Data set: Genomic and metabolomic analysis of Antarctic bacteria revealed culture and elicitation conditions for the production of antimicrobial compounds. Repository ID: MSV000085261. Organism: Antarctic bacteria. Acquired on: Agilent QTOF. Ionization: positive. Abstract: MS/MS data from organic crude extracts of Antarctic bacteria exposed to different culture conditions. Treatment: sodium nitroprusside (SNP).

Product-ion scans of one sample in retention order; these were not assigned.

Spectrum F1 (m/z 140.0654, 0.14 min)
strong (>30%): 96.0793 140.0685
medium (5-30%): 53.0009 97.9713
weak (<5%): 57.9338 95.0509 96.9250 96.9837 97.0812 112.9219 122.9405

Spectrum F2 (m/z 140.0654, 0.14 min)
strong (>30%): 96.0778 140.0677
medium (5-30%): 52.9988 56.9413 56.9689 67.0541 68.0469 72.9351 81.0547 96.9262 97.0800 98.0803 99.0118 102.9415

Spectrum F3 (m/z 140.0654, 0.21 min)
strong (>30%): 96.0774 140.0693
medium (5-30%): 68.9842 97.0807 111.9641
weak (<5%): 83.9376 96.9269 97.0291 99.0389 111.8914

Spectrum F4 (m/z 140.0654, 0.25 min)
strong (>30%): 53.0008 81.0532 83.9295 88.0898 96.0776 97.0804 112.0844 122.0569
medium (5-30%): 56.9405 57.0279 58.0258 79.0526 96.9377 100.0316 122.9475

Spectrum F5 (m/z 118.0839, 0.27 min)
strong (>30%): 118.0867
medium (5-30%): 59.0733 104.9649
weak (<5%): 58.0659 63.9266 72.9880 77.0395 80.9308 89.9409 90.9060 91.0514 92.0512 92.9019 93.0655 94.0388 102.0138

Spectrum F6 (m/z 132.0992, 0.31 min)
strong (>30%): 58.0653 77.0369
medium (5-30%): 55.0160 59.0686 71.0714 89.0358 91.0409
weak (<5%): 51.0235

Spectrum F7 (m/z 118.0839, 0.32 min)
strong (>30%): 58.0653
medium (5-30%): 57.0538 62.0142 62.9268 64.9299 67.0307
weak (<5%): 94.0482

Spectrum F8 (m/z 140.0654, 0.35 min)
strong (>30%): 96.0796 140.0685
medium (5-30%): 52.9986 81.0495 82.9359 93.0449 97.9696 122.9471
weak (<5%): 80.9452

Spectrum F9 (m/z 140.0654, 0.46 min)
strong (>30%): 96.0771 140.0676
medium (5-30%): 52.9960 80.9940 95.0337 96.9217
weak (<5%): 57.9336 68.9820 72.9869 84.9564 93.9741 94.9582 95.9960 97.0507 97.9879 111.9576 114.9709

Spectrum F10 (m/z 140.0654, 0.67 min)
strong (>30%): 52.9992 81.0552 87.9309 96.0775
medium (5-30%): 56.9425 58.0281 60.9838 67.9836 68.9590 70.9519 83.0642 94.0641 95.0688 96.9232 99.0447 115.0550 122.9436
weak (<5%): 70.0678

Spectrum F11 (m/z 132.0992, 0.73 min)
strong (>30%): 58.0644
medium (5-30%): 51.0221 53.9393 59.0706 77.0407 89.0365 95.0228

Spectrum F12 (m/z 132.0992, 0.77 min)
strong (>30%): 132.1022
medium (5-30%): 58.0632 59.0729 107.0492
weak (<5%): 53.0370 60.0555 60.0788 73.0316 91.0572 104.0490

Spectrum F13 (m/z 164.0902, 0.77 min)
strong (>30%): 66.0233 164.0900
medium (5-30%): 71.0592 77.0120 118.0607 118.9566 120.0379 121.0883 122.0517 123.0671 136.0736 138.0508 146.0929 147.0545 148.0571 149.0633
weak (<5%): 81.0328

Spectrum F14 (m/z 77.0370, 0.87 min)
strong (>30%): 51.0393
medium (5-30%): 52.0415 53.0555 60.9907 61.0016 64.0166

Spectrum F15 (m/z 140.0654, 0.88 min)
strong (>30%): 96.0988
medium (5-30%): 53.0177 97.9884
weak (<5%): 125.0722

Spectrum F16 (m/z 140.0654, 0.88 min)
strong (>30%): 53.0178 96.0980
medium (5-30%): 58.0815 81.0724 97.0516 97.1005 99.0695 102.0303 115.0612 116.0903 120.9696 125.0611 126.0753 127.0747

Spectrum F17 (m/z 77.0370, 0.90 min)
strong (>30%): 51.0394
medium (5-30%): 52.0423
weak (<5%): 51.0041 65.0219

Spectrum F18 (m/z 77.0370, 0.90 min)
strong (>30%): 51.0392
medium (5-30%): 50.0319 52.0428 64.0197

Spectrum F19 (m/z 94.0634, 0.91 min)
strong (>30%): 77.0579
medium (5-30%): 51.0396 65.0564 78.0614

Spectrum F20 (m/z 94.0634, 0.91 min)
strong (>30%): 51.0400
medium (5-30%): 50.0307 52.0433 66.0545 77.0569
weak (<5%): 66.0642 79.0607 80.0679

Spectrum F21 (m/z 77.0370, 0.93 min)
strong (>30%): 51.0404
medium (5-30%): 74.0319

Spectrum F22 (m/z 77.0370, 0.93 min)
strong (>30%): 51.0388
medium (5-30%): 50.0326 51.0037 52.0006 52.0453
weak (<5%): 75.0438

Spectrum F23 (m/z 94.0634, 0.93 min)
strong (>30%): 51.0387
medium (5-30%): 50.0317 52.0442 65.0447 77.0584

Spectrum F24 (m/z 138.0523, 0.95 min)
strong (>30%): 77.0567 93.0881 96.1001 122.9235
medium (5-30%): 53.0129 66.0584 68.0660 81.9572 82.0821 94.0842 94.0943 95.9862

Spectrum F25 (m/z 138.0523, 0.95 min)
strong (>30%): 65.0571 77.0577 94.0842 96.1002
medium (5-30%): 53.0163 66.0643 75.0404 78.0602 81.0717 81.9554 92.0701 93.0513 93.0808 97.0987 109.0947 121.0456

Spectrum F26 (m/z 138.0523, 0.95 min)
strong (>30%): 51.0398 65.0560 77.0574
medium (5-30%): 58.0815 67.0747 68.0767 70.0447 74.0342 75.0412 93.0762 95.0851

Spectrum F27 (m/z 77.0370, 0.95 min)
strong (>30%): 51.0038 51.0380 52.0361 53.0548 64.0144

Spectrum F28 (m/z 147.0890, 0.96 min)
strong (>30%): 92.0702 92.9216 107.0573 134.0959
medium (5-30%): 55.9521 121.0449 121.0718

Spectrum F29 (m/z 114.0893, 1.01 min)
strong (>30%): 69.0738 79.0537 114.0908
medium (5-30%): 55.0546 71.0498 72.9352 77.0400 89.0214 90.0344 96.0804

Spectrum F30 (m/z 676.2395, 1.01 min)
strong (>30%): 676.2493
weak (<5%): 193.9577 250.7414 306.1380 405.0937 450.1348 577.8349 633.0894

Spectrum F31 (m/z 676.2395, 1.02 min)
strong (>30%): 180.9540 201.0021 217.0921 218.9790 227.1094 237.0242 247.0605 248.0061 248.9982 259.0107 261.1185 263.1334 266.0072 277.0313 279.0451 283.0052 289.1088 294.0222 295.0161 354.1444 360.0511 361.0401 362.0477 416.1078 431.1075 435.0974 477.1332 543.1480

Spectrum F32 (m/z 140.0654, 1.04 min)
strong (>30%): 96.0788 140.0676
medium (5-30%): 100.8991
weak (<5%): 52.9965 81.0525 122.9411 125.0195

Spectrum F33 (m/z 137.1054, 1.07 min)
strong (>30%): 55.0459 69.0605 70.0567 96.0700
medium (5-30%): 53.0296 56.0482 68.0406 80.0398 81.0442 110.0843 122.0695 122.0822 135.0778
weak (<5%): 57.0556 79.0469 92.0380 94.0539

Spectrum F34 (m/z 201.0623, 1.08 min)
strong (>30%): 145.0648 146.0673 173.0583
medium (5-30%): 58.0175 82.0003 102.0303 116.0348 118.0535 134.0746 144.0309 144.0643 146.0504 147.0381 156.0312 156.9882 157.0648 157.9872 160.0255 172.0267 172.0583 173.0312 174.0411 174.0572 175.0811 187.0298
weak (<5%): 112.0628

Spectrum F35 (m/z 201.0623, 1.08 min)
strong (>30%): 63.0153 77.0301 79.0300 89.0291 91.0060 104.0429 118.0554
medium (5-30%): 51.0140 54.0284 55.0085 55.0299 58.0569 68.0375 70.0566 78.0344 79.0425 90.0357 91.0441 103.0284 116.0352 117.0439 119.0521 129.0498 143.0460 144.0562 145.0696 171.0482

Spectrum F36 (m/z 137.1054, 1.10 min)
strong (>30%): 94.0597 96.0743
medium (5-30%): 52.9939 69.0700 80.9898 81.0489 81.9318 82.9338 93.9660 99.0481 109.0794 121.0406

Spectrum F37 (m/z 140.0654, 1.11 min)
strong (>30%): 84.0373 96.0730
medium (5-30%): 52.9959 56.0447 56.9622 67.0358 73.0774 74.0921 80.9938 81.0491 88.9755 95.0453 97.0167 112.0834 112.1025 115.0490 140.0642
weak (<5%): 124.0364

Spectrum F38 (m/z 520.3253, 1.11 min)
strong (>30%): 503.3024 504.3156 520.3218
medium (5-30%): 89.0549 90.0583 125.0601 276.0972 353.2076 518.6114

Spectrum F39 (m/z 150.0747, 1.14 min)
strong (>30%): 150.0761
medium (5-30%): 110.1021
weak (<5%): 55.0512 55.9321 67.0560 77.0413 81.1057 95.0830 96.0563 96.0834 96.9701 97.0725 99.0204 105.0659 108.0287 109.0486 111.0800 124.0808 124.9528 133.0545 138.0162

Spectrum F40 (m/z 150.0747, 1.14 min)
strong (>30%): 82.0391 123.0646 150.0751
medium (5-30%): 55.0264 65.0367 67.0407 77.0372 79.0515 81.0683 91.0510 94.0380 96.0556 97.0553 105.0725 108.0482 109.0525 124.0717 133.0506 134.0612 135.0555
weak (<5%): 51.0219 56.9634 66.0413 71.0737 83.0464 95.0557 112.9640 122.0664

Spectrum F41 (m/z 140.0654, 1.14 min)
strong (>30%): 96.0771 140.0670
medium (5-30%): 52.9983 59.0712 81.0516 96.9241
weak (<5%): 74.0933 110.0225

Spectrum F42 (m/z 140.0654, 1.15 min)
strong (>30%): 96.0768
medium (5-30%): 52.9978 57.0501 74.0929 81.0517 89.0397 96.9243 100.0286 100.1087 111.0099 115.0527 116.0464 122.0595 140.0672

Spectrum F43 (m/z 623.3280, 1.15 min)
strong (>30%): 623.3320
weak (<5%): 114.0580 123.0082 140.0668 279.0035 314.9963 320.0551 323.2173 376.1753 408.1911 412.8834 423.2183 451.2385 461.2751 496.2466 509.9030 510.3541 524.3173 564.2900 579.0220 606.1398 606.2136 615.8242 617.1205 620.7680

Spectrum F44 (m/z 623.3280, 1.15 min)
strong (>30%): 423.2130 623.3340
medium (5-30%): 84.0810 106.0599 123.0016 136.0695 167.0493 167.0749 205.1251 223.0986 236.9682 240.1356 250.1090 279.2102 295.1866 306.1854 323.2044 324.1958 335.0476 364.1740 367.1588 392.2034 397.0316 407.2104 479.3333 523.3088 576.2971 579.3441

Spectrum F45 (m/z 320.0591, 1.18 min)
strong (>30%): 320.0591
medium (5-30%): 292.0707 293.0643
weak (<5%): 147.0888 198.0842 201.1361 207.1136 241.1186 279.0457 285.0281 303.0146 303.1364 304.0758

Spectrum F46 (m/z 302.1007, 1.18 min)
strong (>30%): 302.1010
weak (<5%): 99.0770 140.0620 203.0367 205.0908

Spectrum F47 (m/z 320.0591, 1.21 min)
strong (>30%): 189.0901 199.0256 207.9998
medium (5-30%): 252.0483 274.0728

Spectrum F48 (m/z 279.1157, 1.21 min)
strong (>30%): 157.0646 196.0537 235.0840 249.0987
medium (5-30%): 71.0406 85.0609 120.0335 121.0559 136.0296 137.1297 147.0055 157.0375 182.9659 191.0511 193.0742 201.0372 207.0580 213.0869 219.0969 220.1005 236.0495 236.0834

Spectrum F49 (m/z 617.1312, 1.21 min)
strong (>30%): 320.0555
medium (5-30%): 321.0612 617.1240

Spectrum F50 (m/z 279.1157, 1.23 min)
strong (>30%): 279.1179
weak (<5%): 133.0975 137.0900 182.0976 219.0959 237.0995

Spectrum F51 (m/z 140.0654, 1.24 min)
strong (>30%): 96.0764 140.0667
medium (5-30%): 53.0001 85.9271 95.0499
weak (<5%): 52.9374 55.9347 80.9931 81.0594 85.0438 97.0801
